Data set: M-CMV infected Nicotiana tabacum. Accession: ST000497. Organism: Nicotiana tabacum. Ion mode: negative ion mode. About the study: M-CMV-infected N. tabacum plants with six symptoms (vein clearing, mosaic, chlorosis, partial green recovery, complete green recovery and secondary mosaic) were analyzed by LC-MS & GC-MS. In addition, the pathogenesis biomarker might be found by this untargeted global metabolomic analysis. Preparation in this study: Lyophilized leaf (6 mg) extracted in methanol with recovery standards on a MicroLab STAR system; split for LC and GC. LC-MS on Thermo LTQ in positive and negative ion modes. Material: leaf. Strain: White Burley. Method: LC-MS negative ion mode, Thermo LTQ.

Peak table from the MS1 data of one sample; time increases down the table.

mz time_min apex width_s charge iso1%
653.4 5.48 1.6e4 2 1 49
392.9 5.48 7.8e3 9 - -
815.7 5.48 5.6e4 5 1 55
271.4 5.48 2.1e4 2 1 20
507.5 5.48 1.3e4 2 - -
269.4 5.48 1.3e4 6 - -
433.4 5.48 1.2e4 2 1 25
270.5 5.48 8.8e3 2 - -
935.4 5.49 2.9e4 6 1 58
481.4 5.50 1.4e5 2 1 36
241.3 5.50 3.9e4 2 - -
373.2 5.50 1.5e4 14 - -
776.3 5.50 6.5e3 8 1 48
343.4 5.50 6.4e3 4 - -
291.4 5.50 1.0e4 2 1 22
339.3 5.51 7.3e4 2 1 19
675.3 5.51 5.8e4 2 1 30
279.3 5.51 5.0e4 2 1 21
401.1 5.51 1.6e4 3 1 35
400.3 5.51 1.2e4 3 - -
372.4 5.52 5.9e3 2 - -
205.3 5.53 4.8e4 2 1 18
637.0 5.53 1.1e4 5 - -
712.6 5.53 1.1e4 6 1 36
495.4 5.53 8.0e3 2 - -
331.4 5.53 2.8e5 49 1 22
305.2 5.53 2.7e5 2 1 22
347.4 5.53 3.1e4 51 - -
863.2 5.53 1.6e4 21 - -
485.5 5.53 1.1e4 3 1 29
667.0 5.53 5.9e3 4 - -
871.3 5.54 1.7e4 16 - -
859.3 5.54 1.4e4 4 - -
329.3 5.54 9.9e3 18 - -
92.2 5.55 1.2e4 4 - -
106.2 5.55 7.0e3 11 - -
675.3 5.55 6.1e4 2 1 37
645.8 5.55 2.5e4 51 - -
646.8 5.56 6.7e4 26 - -
483.5 5.56 1.5e4 2 - -
